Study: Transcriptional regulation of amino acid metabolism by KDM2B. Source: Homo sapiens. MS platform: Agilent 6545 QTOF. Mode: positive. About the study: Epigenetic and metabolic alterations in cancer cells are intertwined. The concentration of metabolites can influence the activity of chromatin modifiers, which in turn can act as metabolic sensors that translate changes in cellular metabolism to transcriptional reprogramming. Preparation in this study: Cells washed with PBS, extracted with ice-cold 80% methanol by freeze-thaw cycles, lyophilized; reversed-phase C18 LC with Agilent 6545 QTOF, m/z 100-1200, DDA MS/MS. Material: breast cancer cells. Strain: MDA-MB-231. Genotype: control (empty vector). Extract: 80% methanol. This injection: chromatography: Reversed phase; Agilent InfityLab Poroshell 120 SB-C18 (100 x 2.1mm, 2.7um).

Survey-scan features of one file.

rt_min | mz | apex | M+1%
4.84 | 194.0476 | 9.0e5 | -
4.84 | 239.1056 | 5.2e5 | 10
4.84 | 231.1698 | 3.0e5 | -
4.86 | 206.1017 | 6.3e5 | 8
4.86 | 218.1379 | 3.8e5 | -
4.86 | 382.1592 | 1.8e5 | 19
4.86 | 305.0797 | 1.7e5 | -
4.87 | 384.1135 | 2.8e5 | 14
4.87 | 247.1282 | 1.9e5 | -
4.88 | 203.1383 | 3.7e5 | -
4.88 | 496.7256 | 1.6e5 | 49
4.88 | 323.0899 | 1.6e5 | 14
4.90 | 412.7103 | 6.1e5 | 48
4.91 | 235.1106 | 8.3e5 | 14
4.92 | 311.1263 | 2.2e5 | 15
4.92 | 434.1212 | 1.8e5 | 22
4.93 | 297.1109 | 5.3e5 | 12
4.94 | 493.1956 | 2.9e5 | 21
4.94 | 247.1013 | 2.4e5 | 21
4.94 | 229.1538 | 1.9e5 | -
4.97 | 234.1332 | 2.7e5 | -
4.99 | 205.0025 | 2.2e5 | -
5.00 | 180.1589 | 1.5e6 | 9
5.00 | 224.1658 | 3.2e5 | -
5.00 | 313.6838 | 2.4e5 | 29
5.02 | 260.1600 | 5.2e5 | -
5.02 | 143.0699 | 1.9e5 | -
5.02 | 387.2708 | 1.6e5 | -
5.03 | 245.0586 | 5.9e5 | -
5.03 | 290.1163 | 3.0e5 | 14
5.03 | 147.0649 | 2.0e5 | -
5.05 | 117.1022 | 5.1e5 | -
5.08 | 146.1171 | 5.8e5 | -
5.09 | 197.1280 | 3.6e5 | -
5.09 | 247.1281 | 1.7e5 | -
5.10 | 243.1819 | 2.7e5 | 30
5.11 | 367.1484 | 8.3e5 | 21
5.11 | 318.1653 | 4.4e5 | -
5.11 | 131.0701 | 1.9e5 | -
5.11 | 481.7359 | 1.6e5 | 48
5.12 | 113.0598 | 4.8e5 | -
5.12 | 91.0393 | 2.3e5 | -
5.14 | 319.1487 | 2.6e5 | -
5.14 | 436.2283 | 1.6e5 | 18
5.15 | 294.1727 | 5.9e5 | 27
5.15 | 293.1156 | 2.3e5 | -
5.16 | 129.0544 | 2.9e5 | -
5.17 | 204.1226 | 2.7e5 | -
5.17 | 165.1117 | 2.2e5 | -
5.20 | 294.1442 | 1.5e6 | -
5.21 | 144.0804 | 1.4e6 | -
5.21 | 118.0652 | 1.4e6 | -
5.21 | 227.0783 | 1.2e6 | 14
5.21 | 304.0131 | 9.0e5 | -
5.21 | 289.0487 | 6.6e5 | -
5.21 | 305.0212 | 6.4e5 | 14
5.21 | 200.0914 | 3.6e5 | -
5.21 | 143.0723 | 2.7e5 | -
5.21 | 336.0396 | 2.4e5 | 16
5.21 | 258.0077 | 2.1e5 | -
5.21 | 142.0648 | 1.7e5 | -
5.21 | 251.1017 | 1.6e5 | -
5.22 | 86.0968 | 5.1e5 | -
5.22 | 250.1544 | 3.7e5 | -
5.22 | 221.0914 | 2.8e5 | -
5.22 | 160.0753 | 2.4e5 | -
5.22 | 237.0864 | 2.4e5 | -
5.22 | 463.1056 | 2.0e5 | -
5.22 | 229.1539 | 1.8e5 | -
5.22 | 462.0976 | 1.7e5 | -
5.23 | 203.0809 | 3.0e5 | -
5.23 | 149.9969 | 1.8e5 | -
5.24 | 295.1647 | 5.2e5 | 18
5.24 | 158.0835 | 4.6e5 | -
5.24 | 223.1071 | 3.5e5 | -
5.25 | 218.1381 | 3.7e5 | -
5.25 | 332.1803 | 1.7e5 | -
5.27 | 357.1102 | 1.9e5 | -
5.28 | 231.1697 | 5.8e5 | -
5.28 | 194.1172 | 4.7e5 | -
5.28 | 311.1264 | 2.9e5 | 12
5.28 | 235.1686 | 1.6e5 | -
5.28 | 149.9606 | 1.6e5 | -
5.29 | 338.2041 | 1.2e6 | 53
5.29 | 506.8042 | 4.3e5 | 61
5.29 | 90.0917 | 2.5e5 | -
5.31 | 428.7472 | 1.8e5 | 50
5.33 | 234.0788 | 3.2e5 | -
5.33 | 229.1175 | 2.7e5 | -
5.34 | 136.1117 | 3.1e5 | -
5.34 | 264.1433 | 2.6e5 | -
5.35 | 274.1751 | 1.1e6 | 14
5.35 | 347.1913 | 4.6e5 | 12
5.37 | 307.1315 | 3.7e5 | -
5.37 | 190.0529 | 3.6e5 | -
5.40 | 150.0581 | 4.2e5 | -
5.40 | 304.1495 | 1.7e5 | 13
5.41 | 270.1678 | 3.2e5 | 25
5.41 | 489.1578 | 1.7e5 | -
5.42 | 136.0615 | 1.3e6 | -
5.42 | 324.0926 | 1.3e6 | 13
5.42 | 338.1081 | 4.9e5 | 12
5.42 | 323.0962 | 3.2e5 | -
5.42 | 356.1185 | 2.1e5 | -
5.44 | 281.1127 | 1.3e6 | 15
5.44 | 296.0806 | 1.3e6 | 10
5.44 | 109.1013 | 1.9e5 | -
5.44 | 340.0869 | 1.7e5 | -
5.47 | 310.1490 | 2.4e5 | 13
5.47 | 458.2604 | 1.9e5 | 26
5.48 | 152.1278 | 6.6e5 | -
5.48 | 180.1588 | 5.4e5 | -
5.48 | 413.2018 | 3.8e5 | 20
5.48 | 424.2071 | 1.9e5 | 25
5.49 | 383.1488 | 4.3e5 | 15
5.50 | 192.0650 | 9.2e5 | -
5.50 | 293.1160 | 3.9e5 | 14
5.52 | 277.1178 | 4.9e5 | -
5.52 | 177.9802 | 2.3e5 | -
5.53 | 234.1332 | 1.9e5 | -
5.54 | 270.1540 | 4.4e5 | 11
5.54 | 229.1542 | 2.7e5 | -
5.54 | 253.1275 | 1.6e5 | -
5.55 | 367.1495 | 1.9e5 | 22
5.56 | 1094.4472 | 4.9e5 | 12
5.56 | 875.7566 | 4.1e5 | -
5.56 | 876.1561 | 2.1e5 | -
5.56 | 1093.9420 | 2.1e5 | -
5.58 | 284.2056 | 5.5e5 | 14
5.58 | 1094.1908 | 3.9e5 | 102
5.58 | 875.5540 | 3.5e5 | 12
5.58 | 875.9587 | 2.6e5 | -
5.58 | 332.1802 | 2.5e5 | -
5.58 | 1094.9465 | 2.3e5 | -
5.64 | 393.1798 | 1.2e6 | 13
5.64 | 160.0425 | 1.2e6 | -
5.64 | 377.1845 | 1.1e6 | 14
5.64 | 178.0528 | 5.3e5 | -
5.64 | 204.1014 | 2.3e5 | 15
5.64 | 195.0795 | 2.0e5 | -
5.64 | 262.1644 | 1.9e5 | -
5.67 | 185.9735 | 5.0e5 | -
5.67 | 687.8579 | 1.7e5 | 41
5.68 | 166.9845 | 6.4e5 | -
5.68 | 194.0070 | 3.8e5 | -
5.68 | 205.9873 | 2.9e5 | -
5.68 | 168.9799 | 2.5e5 | -
5.68 | 191.9714 | 2.4e5 | -
5.68 | 168.0076 | 2.0e5 | -
5.68 | 187.9707 | 1.7e5 | -
5.70 | 263.1418 | 2.5e5 | -
5.71 | 279.1365 | 1.3e6 | 13
5.71 | 293.1524 | 2.3e5 | 22
5.72 | 486.7491 | 2.2e5 | 50
5.73 | 161.9811 | 4.0e5 | -
5.73 | 197.0061 | 2.2e5 | -
5.73 | 149.9971 | 2.2e5 | -
5.74 | 136.9893 | 1.2e6 | -
5.77 | 353.8652 | 1.6e5 | 68
5.78 | 527.1800 | 1.2e6 | 26
5.78 | 264.0934 | 1.1e6 | 26
5.78 | 269.0948 | 5.0e5 | 12
5.79 | 232.1538 | 2.4e5 | -
5.80 | 216.1228 | 2.2e5 | -
5.80 | 295.1646 | 2.0e5 | 22
5.83 | 237.1227 | 1.6e5 | 19
5.85 | 421.2547 | 3.2e5 | 29
5.87 | 120.0808 | 7.4e5 | -
5.87 | 190.1070 | 3.0e5 | -
5.87 | 262.1645 | 2.4e5 | -
5.89 | 268.1032 | 2.3e5 | -
5.90 | 160.1328 | 8.0e5 | -
5.90 | 129.0909 | 7.7e5 | -
5.90 | 162.9911 | 2.9e5 | -
5.90 | 147.1012 | 1.9e5 | -
5.91 | 157.1332 | 1.6e6 | -
5.91 | 264.1434 | 2.5e5 | -
5.91 | 127.9793 | 1.9e5 | -
5.92 | 419.1973 | 4.3e5 | 46
5.92 | 302.1594 | 2.2e5 | 18
5.92 | 345.1104 | 2.1e5 | -
5.92 | 277.1179 | 2.1e5 | -
5.93 | 333.1545 | 2.5e5 | -
5.94 | 246.1693 | 6.4e5 | -
5.97 | 319.1595 | 1.7e5 | 22
5.99 | 238.0736 | 3.8e5 | -
5.99 | 252.0894 | 2.6e5 | -
5.99 | 301.1703 | 1.9e5 | 35
6.00 | 173.0283 | 1.3e6 | -
6.00 | 601.3344 | 3.4e5 | 38
6.00 | 143.1064 | 2.6e5 | -
6.00 | 167.1063 | 1.6e5 | -
6.03 | 217.0964 | 4.8e5 | -
6.03 | 457.2530 | 4.4e5 | 42
6.04 | 105.0337 | 8.6e5 | -
6.04 | 225.1229 | 4.1e5 | -
6.05 | 250.6805 | 1.9e5 | 27
6.06 | 470.6151 | 2.2e5 | 76
6.09 | 644.3361 | 3.6e5 | 31
6.09 | 292.1744 | 3.1e5 | -
